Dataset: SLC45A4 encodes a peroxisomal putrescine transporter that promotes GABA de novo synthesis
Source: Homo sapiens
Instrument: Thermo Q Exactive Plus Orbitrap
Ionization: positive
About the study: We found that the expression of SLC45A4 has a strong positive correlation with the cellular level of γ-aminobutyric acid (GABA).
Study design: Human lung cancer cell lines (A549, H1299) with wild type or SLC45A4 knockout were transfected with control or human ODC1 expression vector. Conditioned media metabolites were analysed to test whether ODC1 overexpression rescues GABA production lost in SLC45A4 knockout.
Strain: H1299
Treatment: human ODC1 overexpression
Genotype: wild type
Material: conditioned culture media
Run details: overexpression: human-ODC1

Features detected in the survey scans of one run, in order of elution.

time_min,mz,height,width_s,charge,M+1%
3.90,105.043,1.3e5,39,-,-
3.90,575.914,4.8e4,6,-,-
3.90,199.039,1.2e5,32,-,-
3.91,199.999,1.2e5,30,-,-
3.91,218.007,6.2e4,19,-,-
3.91,222.005,2.2e5,25,-,-
3.91,166.055,4.6e4,26,-,-
3.92,239.978,1.9e5,21,-,-
3.92,229.987,6.2e4,26,-,-
3.93,181.015,2.0e5,30,-,-
3.93,141.983,2.0e5,30,-,-
3.93,216.028,1.3e5,27,-,-
3.93,227.991,1.2e5,22,-,-
3.93,241.973,7.4e4,23,-,-
3.93,180.979,6.5e4,23,-,-
3.93,253.045,4.7e4,39,-,-
3.93,144.982,1.7e5,40,-,-
3.93,201.997,1.1e5,26,-,-
3.93,280.954,7.6e4,20,-,-
3.93,399.178,4.5e4,23,-,-
3.94,159.970,1.7e5,30,-,-
3.94,146.980,7.3e4,45,-,-
3.95,204.994,1.8e5,29,-,-
3.95,184.046,6.2e4,30,-,-
3.95,218.023,5.6e4,26,-,-
3.97,395.239,4.4e4,21,-,-
3.98,250.038,4.9e4,6,-,-
3.99,248.043,1.0e5,9,-,-
4.00,176.140,2.4e5,6,-,-
4.00,115.062,2.1e5,8,-,-
4.00,401.207,2.1e5,9,1,25
4.00,133.099,6.6e4,12,-,-
4.00,302.196,5.3e4,29,-,-
4.01,335.182,9.3e4,10,-,-
4.01,289.069,9.1e4,12,-,-
4.01,201.976,6.9e4,33,-,-
4.01,240.181,5.9e4,41,-,-
4.01,721.507,4.8e4,7,-,-
4.02,342.239,6.1e4,23,-,-
4.05,457.304,4.7e4,6,-,-
4.05,265.177,1.4e5,153,-,-
4.05,369.223,4.8e4,11,-,-
4.06,593.904,7.1e4,8,-,-
4.06,89.048,7.0e4,6,-,-
4.06,581.920,1.5e5,5,-,-
4.06,606.871,5.0e4,6,-,-
4.06,556.886,4.7e4,3,-,-
4.07,596.916,5.1e4,4,-,-
4.08,415.278,5.2e4,14,-,-
4.08,139.087,4.4e4,11,-,-
4.08,94.066,4.3e4,8,-,-
4.10,523.863,2.7e5,6,1,18
4.10,526.875,1.5e5,7,-,-
4.10,657.944,1.3e5,5,1,24
4.10,543.902,1.2e5,6,-,-
4.10,569.881,1.1e5,6,-,-
4.10,581.899,6.5e4,6,-,-
4.10,550.875,5.4e4,5,-,-
4.10,161.081,4.5e4,6,-,-
4.10,538.897,1.3e5,6,-,-
4.10,586.907,1.2e5,6,-,-
4.10,643.929,9.3e4,6,-,-
4.10,562.895,7.2e4,6,-,-
4.10,521.867,5.6e4,6,-,-
4.12,393.265,5.8e4,30,-,-
4.13,420.270,5.6e4,5,-,-
4.13,196.155,4.8e4,9,-,-
4.13,222.113,4.4e4,7,-,-
4.14,121.125,5.7e4,6,-,-
4.15,235.118,4.7e4,6,-,-
4.15,74.061,4.7e4,45,-,-
4.15,250.165,7.4e4,8,-,-
4.17,228.196,4.7e4,20,-,-
4.19,172.058,9.4e4,23,-,-
4.19,177.038,4.7e4,18,-,-
4.19,111.067,4.7e4,13,-,-
4.21,324.275,4.3e4,20,-,-
4.21,262.113,6.2e4,25,-,-
4.21,128.954,5.9e4,24,-,-
4.22,264.144,6.4e4,53,-,-
4.22,322.186,6.3e4,27,-,-
4.22,200.201,5.8e4,85,-,-
4.22,300.114,5.8e4,23,-,-
4.22,407.284,5.8e4,26,-,-
4.22,120.056,5.3e4,70,-,-
4.22,168.138,4.9e4,33,-,-
4.22,318.264,4.4e4,5,-,-
4.23,584.896,2.2e5,4,-,-
4.23,593.939,7.6e4,3,-,-
4.23,567.883,7.5e4,6,-,-
4.23,616.941,6.9e4,4,-,-
4.23,437.291,6.6e4,15,-,-
4.23,599.915,6.2e4,4,-,-
4.23,605.867,6.0e4,5,-,-
4.23,293.196,5.9e4,195,-,-
4.23,182.139,5.1e4,76,-,-
4.23,536.859,4.9e4,3,-,-
4.23,598.928,1.5e5,4,-,-
4.23,562.895,1.5e5,4,-,-
4.23,512.895,5.7e4,4,-,-
4.23,606.871,5.0e4,8,-,-
4.24,550.914,1.4e5,4,-,-
4.24,106.112,1.2e5,6,-,-
4.24,495.868,6.1e4,3,-,-
4.24,617.948,5.1e4,4,-,-
4.24,368.265,4.9e4,7,-,-
4.24,595.933,2.7e5,4,1,24
4.24,612.944,2.6e5,4,1,30
4.24,610.932,2.2e5,4,1,37
4.24,591.938,2.2e5,4,1,31
4.24,581.918,2.1e5,4,1,21
4.24,574.912,2.0e5,4,1,23
4.24,595.915,1.9e5,4,1,40
4.24,550.875,1.7e5,6,-,-
4.24,581.898,1.7e5,4,-,-
4.24,657.944,1.6e5,4,-,-
4.24,572.892,1.4e5,6,-,-
4.24,555.865,1.4e5,4,-,-
4.24,521.867,1.3e5,4,-,-
4.24,629.913,1.3e5,6,-,-
4.24,593.904,1.2e5,3,-,-
4.24,509.847,1.1e5,5,-,-
4.24,567.902,1.0e5,4,-,-
4.24,512.859,9.7e4,4,-,-
4.24,524.882,9.5e4,4,-,-
4.24,533.885,8.6e4,4,-,-
4.24,214.988,8.4e4,6,-,-
4.24,478.861,8.3e4,4,-,-
4.24,573.912,8.0e4,2,-,-
4.24,158.191,4.7e4,9,-,-
4.24,584.861,4.5e4,3,-,-
4.25,643.929,2.5e5,5,1,25
4.25,406.280,2.2e5,35,-,-
4.25,148.114,1.3e5,5,-,-
4.25,529.886,1.1e5,4,-,-
4.25,100.051,8.9e4,14,-,-
4.25,496.304,6.9e4,17,-,-
4.25,586.963,6.6e4,3,-,-
4.25,615.899,6.2e4,5,-,-
4.25,186.113,5.9e4,13,-,-
4.25,415.278,5.2e4,15,-,-
4.25,268.212,5.1e4,53,-,-
4.25,247.154,4.6e4,25,-,-
4.25,156.102,6.2e4,38,-,-
4.25,126.067,5.4e4,62,-,-
4.26,353.117,1.6e5,22,-,-
4.26,567.941,1.1e5,4,-,-
4.26,388.212,7.0e4,26,-,-
4.26,194.147,6.8e4,47,-,-
4.26,616.918,6.1e4,3,-,-
4.26,284.295,4.8e4,4,-,-
4.26,73.029,4.4e4,12,-,-
4.26,460.311,4.3e4,4,-,-
4.27,539.899,6.8e4,4,-,-
4.27,264.253,5.7e4,35,-,-
4.27,204.102,5.2e4,35,-,-
4.27,96.056,4.4e4,13,-,-
4.27,366.140,1.3e5,25,-,-
4.27,402.234,8.9e4,32,-,-
4.27,446.260,5.8e4,20,-,-
4.27,400.254,5.1e4,3,-,-
4.28,169.127,5.8e4,48,-,-
4.30,192.123,1.0e5,14,-,-
4.30,166.098,7.0e4,97,-,-
4.30,75.100,4.4e4,11,-,-
4.31,183.113,4.3e4,12,-,-
4.32,175.097,5.4e4,20,-,-
4.33,90.092,1.5e5,24,-,-
4.34,210.185,5.0e4,25,-,-
4.35,145.097,5.1e4,29,-,-
4.36,239.089,1.1e5,22,-,-
4.36,188.092,4.4e4,4,-,-
4.36,143.082,4.5e4,13,-,-
4.37,180.102,7.2e4,48,-,-
4.38,252.181,5.4e4,32,-,-
4.38,101.071,2.2e5,11,-,-
4.38,393.298,1.4e5,26,-,-
4.38,127.062,4.8e4,34,-,-
4.38,312.165,4.8e4,42,-,-
4.39,221.140,1.1e5,24,-,-
4.39,306.264,6.2e4,22,-,-
4.39,93.022,5.9e4,61,-,-
4.39,207.124,5.2e4,71,-,-
4.40,358.207,1.5e5,22,-,-
4.40,113.035,4.3e4,15,-,-
4.40,198.186,6.2e4,76,-,-
4.41,257.100,2.5e5,22,-,-
4.41,385.210,1.1e5,25,-,-
4.41,158.190,5.3e4,13,-,-
4.41,88.040,5.1e4,27,-,-
4.42,392.265,1.1e5,35,-,-
4.42,103.087,1.1e5,35,-,-
4.42,111.067,7.3e4,18,-,-
4.42,177.038,5.4e4,14,-,-
4.42,270.025,4.9e4,10,-,-
4.42,332.183,4.7e4,6,-,-
4.43,399.178,1.3e5,23,-,-
4.43,219.110,1.1e5,16,-,-
4.43,192.138,6.7e4,46,-,-
4.43,474.249,6.6e4,8,-,-
